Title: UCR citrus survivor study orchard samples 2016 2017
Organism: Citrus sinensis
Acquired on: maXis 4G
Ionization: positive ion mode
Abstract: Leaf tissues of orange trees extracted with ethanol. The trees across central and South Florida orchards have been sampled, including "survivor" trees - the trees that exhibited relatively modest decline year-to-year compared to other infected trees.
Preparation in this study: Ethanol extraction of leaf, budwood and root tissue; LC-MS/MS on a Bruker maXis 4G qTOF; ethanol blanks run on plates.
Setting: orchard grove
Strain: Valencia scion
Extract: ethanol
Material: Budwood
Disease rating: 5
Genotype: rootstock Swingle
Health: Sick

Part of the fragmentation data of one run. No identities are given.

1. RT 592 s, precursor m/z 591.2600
(368.8744 0.033)
(416.2051 0.056)
(430.2128 0.037)
(447.2113 0.029)
(458.2252 0.030)
(459.2159 0.037)
(459.2599 0.055)
(460.2233 0.043)
(474.2379 0.044)
(475.2245 0.040)
(487.2462 0.160)
(488.2524 0.106)
(500.2234 0.035)
(525.7604 0.031)
(531.2471 0.078)
(532.2546 0.054)
(564.2620 0.032)
(591.2601 1.000)

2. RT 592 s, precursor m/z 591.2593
(419.2101 0.033)
(443.2142 0.034)
(445.2132 0.029)
(459.2526 0.041)
(461.2450 0.054)
(473.2332 0.036)
(474.2377 0.037)
(487.2514 0.097)
(488.2460 0.036)
(524.7768 0.024)
(531.2048 0.026)
(531.2399 0.050)
(532.2350 0.084)
(533.2529 0.048)
(563.2512 0.024)
(563.2886 0.027)
(589.2469 0.024)
(591.2571 1.000)

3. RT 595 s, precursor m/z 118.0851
(96.5171 0.107)
(118.0841 1.000)

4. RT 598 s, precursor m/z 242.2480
(128.0618 0.333)
(135.0914 0.350)
(159.0397 0.317)
(174.0180 0.267)
(175.0087 0.800)
(184.8843 0.267)
(185.0599 0.300)
(189.0530 1.000)
(195.0459 0.317)
(198.0424 0.350)
(201.0514 0.417)
(215.0710 0.267)
(218.9594 0.383)
(220.9121 0.500)
(234.9396 0.300)
(236.9891 0.350)
(238.9123 0.417)
(239.9410 0.533)

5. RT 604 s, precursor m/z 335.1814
(106.0197 0.190)
(111.0847 0.195)
(123.1191 0.161)
(128.1128 0.155)
(173.1263 0.149)
(221.0237 0.172)
(241.2186 0.414)
(258.2596 0.178)
(279.0809 0.167)
(293.0663 0.230)
(294.2343 0.236)
(303.2411 0.356)
(313.2163 0.224)
(314.2059 0.167)
(331.2165 0.839)
(332.1824 0.161)
(333.2564 0.172)
(335.1768 1.000)

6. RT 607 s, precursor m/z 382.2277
(118.9199 0.074)
(228.9499 0.084)
(229.1503 0.074)
(243.0143 0.079)
(284.1285 0.063)
(285.2054 0.063)
(313.1499 0.100)
(313.2068 0.406)
(328.8582 0.069)
(331.1641 0.074)
(331.2151 1.000)
(337.3421 0.069)
(341.1973 0.108)
(349.2243 0.066)
(354.2354 0.090)
(359.1700 0.071)
(359.2138 0.082)
(360.2477 0.121)

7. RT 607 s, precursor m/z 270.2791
(83.0854 0.187)
(84.0517 0.071)
(85.0971 0.051)
(169.0775 0.079)
(178.9998 0.076)
(206.9304 0.065)
(237.2192 0.037)
(238.0461 0.068)
(242.2758 0.045)
(249.9343 0.040)
(265.9393 0.045)
(266.0389 0.091)
(270.2756 1.000)

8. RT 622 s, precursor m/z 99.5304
(88.0052 0.746)
(88.2644 0.200)
(88.4062 0.347)
(88.5860 0.253)
(88.7336 0.240)
(97.0076 1.000)
(97.0288 0.360)

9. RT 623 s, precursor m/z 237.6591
(83.0845 0.122)
(95.0844 0.113)
(113.1347 0.122)
(131.0016 0.360)
(149.0082 0.356)
(150.0173 0.086)
(172.9040 0.122)
(174.8956 0.081)
(185.0280 0.086)
(194.0899 0.140)
(195.1172 0.090)
(199.0354 0.122)
(199.1887 0.068)
(208.1395 0.518)
(210.9180 0.099)
(217.1467 0.450)
(226.1501 1.000)
(235.1591 0.090)

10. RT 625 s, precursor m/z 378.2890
(81.0680 0.068)
(85.0991 0.071)
(95.0834 0.026)
(112.0282 0.050)
(131.0006 0.092)
(149.0103 0.064)
(167.0200 0.031)
(217.1303 0.029)
(223.0485 0.138)
(245.1634 0.087)
(341.2320 0.219)
(341.3058 0.060)
(342.2407 0.041)
(342.3118 0.055)
(359.2482 0.243)
(359.3186 0.053)
(360.2523 0.036)
(378.2875 1.000)

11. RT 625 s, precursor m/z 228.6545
(90.9794 0.117)
(114.0324 0.122)
(128.0673 0.135)
(131.0060 0.217)
(131.0476 0.361)
(137.9829 0.130)
(147.0477 0.200)
(171.0399 0.135)
(175.0394 1.000)
(187.0404 0.409)
(188.0417 0.148)
(189.0508 0.170)
(192.9089 0.152)
(204.9527 0.252)
(213.0563 0.191)
(226.1441 0.343)
(227.1176 0.148)
(227.1330 0.139)

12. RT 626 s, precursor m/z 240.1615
(81.0683 0.051)
(85.1067 0.090)
(90.9741 0.067)
(95.0843 0.083)
(97.1013 0.118)
(113.1399 0.081)
(130.9993 0.593)
(149.0110 0.841)
(167.0204 0.336)
(183.0929 0.055)
(185.0334 0.075)
(189.0542 0.106)
(208.1437 0.071)
(217.1472 0.998)
(218.1560 0.102)
(226.1504 1.000)
(227.1526 0.055)
(235.1572 0.100)

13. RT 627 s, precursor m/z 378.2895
(109.0855 0.031)
(112.0253 0.039)
(149.0126 0.028)
(193.1963 0.022)
(223.0476 0.100)
(226.0669 0.023)
(245.1629 0.047)
(267.2749 0.058)
(323.2304 0.027)
(324.2305 0.043)
(341.2383 0.088)
(341.3051 0.239)
(342.2075 0.023)
(342.3066 0.033)
(357.7182 0.031)
(359.2481 0.158)
(360.2501 0.072)
(378.2899 1.000)

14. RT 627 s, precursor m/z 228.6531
(131.0025 0.234)
(131.0458 0.495)
(147.0398 0.346)
(159.0407 0.495)
(169.0164 0.327)
(173.0617 0.262)
(175.0371 1.000)
(176.0402 0.243)
(183.0773 0.252)
(185.0459 0.206)
(187.0397 0.467)
(200.0403 0.234)
(201.0529 0.374)
(208.0069 0.234)
(211.0786 0.280)
(213.0542 0.766)
(217.0711 0.420)
(227.0975 0.234)

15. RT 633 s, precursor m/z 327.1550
(116.9696 0.123)
(129.1375 0.128)
(130.0166 0.123)
(177.1650 0.114)
(179.1449 0.175)
(233.9148 0.223)
(239.0655 0.180)
(241.0543 0.208)
(243.1016 0.128)
(243.8802 0.123)
(261.0121 0.161)
(261.8975 0.289)
(262.8380 0.118)
(279.9081 0.346)
(293.8740 0.137)
(296.0833 0.128)
(297.1096 0.389)
(327.1566 1.000)

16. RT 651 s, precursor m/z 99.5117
(78.9996 0.788)
(88.0042 0.800)
(88.0210 0.475)
(92.9005 0.337)
(97.0070 1.000)
(98.0064 0.413)

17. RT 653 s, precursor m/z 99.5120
(78.9983 0.525)
(88.0079 0.138)
(88.0231 0.177)
(92.9491 0.116)
(97.0084 1.000)

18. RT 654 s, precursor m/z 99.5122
(88.0054 0.551)
(90.5237 0.265)
(97.0079 1.000)
(97.0304 0.096)
(99.5120 0.228)

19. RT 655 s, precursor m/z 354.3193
(76.9930 0.125)
(113.0276 0.096)
(127.0942 0.173)
(133.9853 0.144)
(136.0701 0.118)
(147.0810 0.151)
(148.0865 0.092)
(176.0813 0.092)
(177.1266 0.118)
(223.1001 0.114)
(247.2095 0.096)
(255.8075 0.100)
(313.2877 0.173)
(315.1243 0.107)
(330.1551 0.092)
(331.3031 1.000)
(349.0373 0.107)
(354.3179 0.837)

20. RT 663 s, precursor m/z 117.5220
(95.0125 1.000)

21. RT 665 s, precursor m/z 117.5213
(74.9299 0.905)
(92.9447 0.857)
(94.9385 1.000)

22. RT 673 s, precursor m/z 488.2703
(85.0304 0.045)
(93.0671 0.072)
(96.0878 0.054)
(99.0429 0.045)
(158.9962 0.042)
(177.0152 0.047)
(181.1613 0.057)
(189.0046 0.057)
(196.0471 0.039)
(201.0713 0.049)
(220.0563 0.054)
(284.8095 0.052)
(317.1784 0.159)
(335.1881 0.266)
(341.0876 0.047)
(349.1616 0.125)
(349.6684 0.046)
(488.2723 1.000)

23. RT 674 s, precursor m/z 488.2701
(127.0350 0.041)
(145.0501 0.058)
(204.9799 0.047)
(236.9911 0.044)
(261.0306 0.124)
(287.2301 0.044)
(304.9544 0.044)
(317.1778 0.417)
(318.1839 0.049)
(322.0623 0.049)
(333.1103 0.041)
(335.1108 0.060)
(335.1891 0.243)
(349.6565 0.074)
(358.6584 0.099)
(447.7782 0.044)
(485.2648 0.050)
(488.2749 1.000)

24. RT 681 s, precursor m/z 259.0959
(133.0552 0.084)
(137.1140 0.091)
(139.9843 0.084)
(141.9761 0.119)
(148.0581 0.088)
(154.0288 0.091)
(161.0593 0.232)
(183.0944 0.130)
(189.0487 0.088)
(189.9941 0.088)
(205.0392 0.179)
(217.0518 0.081)
(229.8965 0.084)
(231.7583 0.081)
(240.1063 0.095)
(251.9096 0.084)
(253.8990 0.119)
(259.0928 1.000)

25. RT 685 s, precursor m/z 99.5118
(88.0037 0.190)
(88.0251 0.151)
(97.0085 1.000)

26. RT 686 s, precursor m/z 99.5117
(90.5119 0.222)
(96.3458 0.158)
(97.0077 0.507)
(98.0055 0.148)
(99.5119 1.000)

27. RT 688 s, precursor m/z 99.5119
(87.9984 0.278)
(89.0004 0.191)
(93.9980 0.270)
(97.0083 1.000)

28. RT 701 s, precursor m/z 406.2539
(83.0836 0.127)
(85.0266 0.127)
(99.0390 0.175)
(127.0390 0.146)
(134.1003 0.146)
(145.0503 0.243)
(155.0024 0.213)
(167.0354 0.209)
(384.2453 0.205)
(385.7360 0.653)
(386.2374 0.179)
(386.7418 0.362)
(387.7457 0.157)
(394.7456 1.000)
(395.2460 0.377)
(395.7403 0.336)
(396.2381 0.265)
(406.2496 0.183)

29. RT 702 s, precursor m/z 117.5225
(116.9505 0.340)
(116.9746 0.472)
(117.0684 0.547)
(117.9600 1.000)
(117.9803 0.528)

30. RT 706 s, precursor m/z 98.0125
(88.0056 1.000)
(95.5098 0.845)

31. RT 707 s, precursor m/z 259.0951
(152.0809 0.367)
(185.9627 0.211)
(189.0534 0.489)
(189.1636 0.244)
(193.0559 0.322)
(193.8803 0.345)
(213.0608 0.333)
(217.8939 0.256)
(221.0499 0.233)
(229.0444 1.000)
(230.0520 0.311)
(231.0608 0.278)
(232.8728 0.222)
(233.8990 0.389)
(235.8903 0.267)
(238.8943 0.244)
(243.0629 0.500)
(252.9153 0.222)

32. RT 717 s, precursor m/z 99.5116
(78.9976 0.314)
(88.0037 0.829)
(92.9468 0.428)
(94.9415 0.286)
(97.0047 1.000)
(98.0049 0.371)

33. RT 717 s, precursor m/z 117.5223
(76.9343 0.833)
(114.0208 1.000)

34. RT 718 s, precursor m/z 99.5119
(88.0051 1.000)
(92.0034 0.373)
(97.0092 0.693)
(98.0083 0.427)

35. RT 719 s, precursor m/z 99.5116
(88.0025 0.174)
(92.9478 0.108)
(96.9150 0.108)
(97.0095 1.000)
(97.0878 0.131)

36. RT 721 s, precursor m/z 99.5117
(74.9375 0.157)
(88.0009 0.314)
(92.9474 0.124)
(97.0093 1.000)

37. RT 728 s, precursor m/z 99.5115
(74.9345 0.118)
(88.0038 0.492)
(88.0228 0.155)
(97.0078 1.000)

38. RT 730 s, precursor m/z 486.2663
(85.0272 0.212)
(148.9319 0.170)
(178.9436 0.151)
(188.9727 0.283)
(249.0771 0.189)
(250.0854 0.146)
(280.0949 0.141)
(310.1014 0.316)
(323.1050 0.330)
(332.1487 0.193)
(335.1550 0.325)
(336.2649 0.156)
(358.1090 0.208)
(358.1515 1.000)
(359.1394 0.434)
(391.1987 0.146)
(483.9521 0.189)
(486.2644 0.245)

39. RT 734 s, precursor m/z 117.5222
(111.9549 1.000)

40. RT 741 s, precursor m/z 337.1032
(97.0985 0.082)
(127.1464 0.114)
(156.9853 0.118)
(177.0877 0.114)
(242.8451 0.082)
(270.8645 0.050)
(308.9060 0.118)
(310.0800 0.114)
(335.1984 0.118)
(337.1031 1.000)

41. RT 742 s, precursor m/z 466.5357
(229.1055 0.038)
(240.0339 0.027)
(258.8939 0.035)
(263.2462 0.028)
(284.8075 0.073)
(318.8571 0.028)
(346.7833 0.042)
(363.1728 0.039)
(381.8136 0.030)
(382.7542 0.028)
(388.7855 0.028)
(389.7882 0.035)
(401.7834 0.028)
(405.2325 0.035)
(434.2587 0.038)
(443.3107 0.042)
(464.2566 0.037)
(466.5356 1.000)

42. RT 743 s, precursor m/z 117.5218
(77.9952 0.625)
(78.9367 1.000)
(94.9428 0.688)
(104.0173 0.782)

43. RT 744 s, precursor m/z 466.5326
(90.9797 0.033)
(115.9659 0.035)
(144.0746 0.032)
(158.9664 0.031)
(184.8840 0.033)
(190.9039 0.033)
(217.1949 0.035)
(223.9815 0.032)
(247.0878 0.028)
(275.9734 0.039)
(284.8315 0.044)
(285.0725 0.037)
(324.0982 0.043)
(334.9062 0.036)
(392.9885 0.029)
(420.7576 0.046)
(437.9124 0.036)
(466.5365 1.000)

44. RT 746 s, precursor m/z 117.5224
(85.0368 1.000)
(110.9555 0.575)

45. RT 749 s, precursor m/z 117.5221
(76.9321 1.000)
(94.9415 0.838)

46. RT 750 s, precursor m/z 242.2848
(106.9472 0.055)
(107.9646 0.134)
(112.0590 0.110)
(114.9565 0.070)
(118.9746 0.096)
(128.0618 0.110)
(131.0457 0.052)
(159.0741 0.049)
(165.0656 0.061)
(196.9458 0.067)
(198.2218 0.093)
(199.0953 0.070)
(207.1483 0.093)
(220.9049 0.055)
(221.0013 0.032)
(242.2810 1.000)

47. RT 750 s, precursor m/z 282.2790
(90.9735 0.195)
(116.9507 0.140)
(133.9733 0.150)
(142.9700 0.155)
(158.9648 0.135)
(186.0768 0.125)
(228.8970 0.185)
(230.8722 0.120)
(238.8719 0.140)
(240.2329 0.145)
(240.2655 0.210)
(241.2833 0.150)
(246.9045 0.125)
(251.9077 0.160)
(257.8723 0.140)
(258.8551 0.130)
(279.9080 0.155)
(282.2825 1.000)

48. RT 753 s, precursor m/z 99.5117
(88.0027 0.176)
(89.0034 0.121)
(94.9629 0.076)
(97.0108 1.000)
(97.0538 0.076)

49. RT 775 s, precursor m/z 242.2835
(90.9735 0.124)
(116.9731 0.070)
(135.9839 0.083)
(159.0455 0.145)
(177.1334 0.128)
(184.8886 0.087)
(189.0559 0.264)
(197.9811 0.058)
(199.2278 0.066)
(200.0532 0.124)
(210.8850 0.050)
(220.9150 0.074)
(223.0837 0.074)
(225.0978 0.074)
(228.8937 0.103)
(233.8974 0.161)
(242.2863 1.000)

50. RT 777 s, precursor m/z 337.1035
(137.9662 0.625)
(149.1333 0.938)
(158.9829 1.000)
(219.0969 0.531)
(293.9895 0.813)
(303.3034 0.688)
(307.1266 0.656)
(313.9490 0.375)
(321.3124 0.969)
(335.1250 0.344)
(335.1740 0.781)

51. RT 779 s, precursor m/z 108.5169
(97.0077 0.366)
(98.9521 0.338)
(99.5085 0.423)
(108.5186 1.000)

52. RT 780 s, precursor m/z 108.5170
(97.0081 1.000)

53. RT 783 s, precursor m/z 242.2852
(90.9614 0.081)
(90.9760 0.170)
(107.9691 0.115)
(118.0647 0.089)
(131.0496 0.153)
(147.0471 0.098)
(147.0944 0.111)
(159.0426 0.089)
(167.0732 0.094)
(172.0893 0.098)
(180.9850 0.085)
(189.0572 0.234)
(192.8830 0.149)
(201.0563 0.098)
(208.8969 0.089)
(215.0759 0.081)
(228.8903 0.111)
(242.2872 1.000)

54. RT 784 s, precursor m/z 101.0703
(98.0065 0.026)
(101.0702 1.000)

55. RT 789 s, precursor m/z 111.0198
(79.9959 0.048)
(83.9956 0.069)
(88.0039 0.402)
(97.0096 1.000)
(98.0080 0.110)
(100.9488 0.027)
(105.9708 0.050)
(106.0137 0.477)
(107.0107 0.082)
(109.0190 0.136)
(111.0194 0.079)

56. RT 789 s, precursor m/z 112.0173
(83.9914 0.067)
(88.0024 0.662)
(89.0012 0.105)
(93.0038 0.080)
(96.9563 0.096)
(97.0093 1.000)
(98.0068 0.662)
(100.0114 0.335)
(101.0095 0.177)
(101.9442 0.059)
(102.0126 0.094)
(106.0134 0.812)
(107.0106 0.094)
(108.9245 0.043)
(109.0174 0.080)
(110.0163 0.284)
(110.0709 0.056)

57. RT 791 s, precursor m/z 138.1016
(95.0586 0.125)
(138.1001 1.000)

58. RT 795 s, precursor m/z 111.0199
(74.9344 0.033)
(79.9970 0.046)
(83.9951 0.033)
(85.0395 0.038)
(88.0038 0.348)
(88.1004 0.046)
(89.0004 0.161)
(95.9954 0.049)
(96.9026 0.056)
(97.0091 1.000)
(98.0079 0.127)
(100.0125 0.086)
(101.0098 0.093)
(106.0145 0.463)
(107.0118 0.157)
(107.8537 0.033)
(109.0185 0.161)
(111.0223 0.185)

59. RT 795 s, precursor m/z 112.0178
(78.9980 0.046)
(85.0354 0.059)
(88.0026 0.335)
(88.9943 0.107)
(90.0025 0.072)
(91.0063 0.067)
(97.0088 1.000)
(98.0060 0.480)
(99.0059 0.039)
(100.9526 0.026)
(101.0142 0.054)
(102.9501 0.039)
(106.0146 0.659)
(107.0126 0.387)
(108.0018 0.070)
(109.0160 0.263)
(110.0174 0.154)

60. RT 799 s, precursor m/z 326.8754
(90.9752 0.542)
(153.0714 0.145)
(158.9617 1.000)
(161.0968 0.145)
(190.9798 0.211)
(208.9139 0.172)
(233.8960 0.176)
(235.9028 0.203)
(238.8784 0.123)
(239.0699 0.211)
(261.8922 0.440)
(263.8914 0.163)
(279.9091 0.308)
(284.9142 0.132)
(286.9094 0.207)
(297.0162 0.141)
(301.8773 0.128)
(325.0069 0.132)

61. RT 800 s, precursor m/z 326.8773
(90.9760 0.532)
(116.9713 0.198)
(158.9648 1.000)
(160.9762 0.110)
(163.1098 0.127)
(190.0576 0.114)
(192.8699 0.135)
(197.1065 0.143)
(228.8915 0.114)
(233.8174 0.152)
(233.8952 0.198)
(243.8840 0.169)
(256.8840 0.122)
(258.8807 0.207)
(261.8933 0.300)
(264.8881 0.131)
(279.9104 0.321)
(325.3570 0.118)

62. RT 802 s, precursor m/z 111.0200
(78.9981 0.081)
(79.9997 0.050)
(88.0040 0.337)
(88.0244 0.077)
(88.9234 0.033)
(97.0093 1.000)
(98.0076 0.144)
(98.9775 0.036)
(100.0129 0.091)
(105.9911 0.041)
(106.0147 0.519)
(108.1099 0.053)
(109.0156 0.065)
(111.0187 0.304)

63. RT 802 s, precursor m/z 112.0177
(78.9978 0.118)
(86.0586 0.083)
(88.0036 0.458)
(89.0010 0.399)
(97.0089 1.000)
(98.0060 0.590)
(99.0027 0.094)
(100.0071 0.059)
(100.0138 0.094)
(106.0162 0.514)
(107.0116 0.139)
(109.0153 0.188)
(109.8576 0.059)
(109.8740 0.049)
(110.0210 0.347)
(112.0197 0.094)

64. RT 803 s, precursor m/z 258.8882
(90.9749 1.000)
(120.9883 0.103)
(130.0634 0.082)
(155.0525 0.082)
(187.9686 0.078)
(190.9010 0.152)
(199.0786 0.119)
(207.0347 0.082)
(213.0635 0.107)
(217.0835 0.107)
(218.0867 0.082)
(227.0668 0.070)
(229.0433 0.070)
(229.1216 0.107)
(240.1988 0.115)
(243.0670 0.086)
(243.1270 0.074)
(244.0675 0.111)

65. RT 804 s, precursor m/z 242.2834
(107.9654 0.285)
(149.1341 0.135)
(151.9854 0.115)
(165.1686 0.125)
(168.1465 0.155)
(172.9357 0.150)
(182.1632 0.125)
(184.8893 0.200)
(185.1105 0.105)
(186.8959 0.085)
(187.0799 0.170)
(189.0565 0.180)
(197.9891 0.100)
(199.2229 0.100)
(215.0686 0.125)
(228.8968 0.255)
(239.0050 0.165)
(242.2866 1.000)

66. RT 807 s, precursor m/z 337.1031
(100.0725 0.513)
(121.1071 0.487)
(124.0521 0.513)
(169.0925 0.540)
(181.0529 0.838)
(184.8900 0.460)
(184.9877 0.540)
(188.8943 0.487)
(189.8749 0.460)
(190.8794 0.676)
(201.9570 1.000)
(226.9408 0.487)
(269.1093 0.892)
(271.0402 0.730)
(296.3375 0.703)
(321.3126 0.567)
(334.0874 0.594)
(335.1428 0.973)

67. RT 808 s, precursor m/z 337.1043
(121.0721 0.065)
(188.9090 0.102)
(194.8522 0.071)
(276.1016 0.061)
(276.9814 0.071)
(293.1423 0.105)
(296.3378 0.092)
(296.8723 0.099)
(298.9400 0.048)
(319.2612 0.071)
(335.1899 0.051)
(335.2162 0.078)
(337.1043 1.000)

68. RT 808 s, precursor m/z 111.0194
(78.9986 0.083)
(83.0569 0.065)
(88.0040 0.420)
(89.0009 0.078)
(89.0181 0.047)
(91.0038 0.062)
(97.0086 1.000)
(100.0088 0.135)
(101.0133 0.062)
(106.0144 0.452)
(107.0130 0.142)
(108.9813 0.030)
(109.0163 0.057)
(111.0212 0.330)

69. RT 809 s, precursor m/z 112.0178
(88.0023 0.259)
(89.0011 0.248)
(97.0077 1.000)
(98.0055 0.371)
(99.9914 0.180)
(102.0770 0.061)
(102.9590 0.068)
(106.0131 0.677)
(107.0135 0.340)
(108.8786 0.037)
(109.0183 0.299)
(112.0186 0.398)

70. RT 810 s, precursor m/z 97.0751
(96.0571 0.109)
(97.0760 1.000)

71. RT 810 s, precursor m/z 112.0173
(78.9987 0.153)
(88.0028 0.544)
(88.9996 0.206)
(97.0093 1.000)
(97.1214 0.035)
(98.0065 0.518)
(99.0064 0.103)
(99.9878 0.088)
(100.0099 0.109)
(106.0146 0.368)
(106.0799 0.059)
(106.1368 0.038)
(107.0145 0.165)
(109.0200 0.418)
(110.0131 0.168)
(112.0178 0.082)

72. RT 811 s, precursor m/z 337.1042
(82.9464 0.060)
(132.9883 0.044)
(186.0941 0.097)
(190.8973 0.072)
(219.2124 0.100)
(233.1330 0.110)
(237.1145 0.053)
(253.8727 0.056)
(266.9071 0.044)
(270.8794 0.060)
(272.8683 0.050)
(273.0986 0.113)
(276.2627 0.041)
(282.2850 0.050)
(288.9934 0.094)
(293.2498 0.047)
(315.0569 0.060)
(337.1044 1.000)

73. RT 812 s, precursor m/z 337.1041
(84.0880 0.146)
(118.8671 0.062)
(121.1010 0.062)
(123.1171 0.080)
(154.9860 0.062)
(162.9021 0.117)
(175.1378 0.128)
(209.1085 0.077)
(249.9763 0.069)
(274.0406 0.062)
(280.0894 0.051)
(296.3057 0.099)
(324.2574 0.135)
(335.3156 0.084)
(337.1025 1.000)

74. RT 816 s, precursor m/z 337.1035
(82.9438 0.043)
(129.0600 0.062)
(159.1275 0.051)
(180.9783 0.067)
(190.9087 0.146)
(193.1840 0.040)
(195.1102 0.089)
(199.1547 0.051)
(208.9082 0.065)
(239.0696 0.073)
(242.8468 0.046)
(267.1231 0.070)
(268.9576 0.046)
(278.8260 0.051)
(290.8765 0.081)
(334.9615 0.051)
(335.2225 0.054)
(337.1052 1.000)
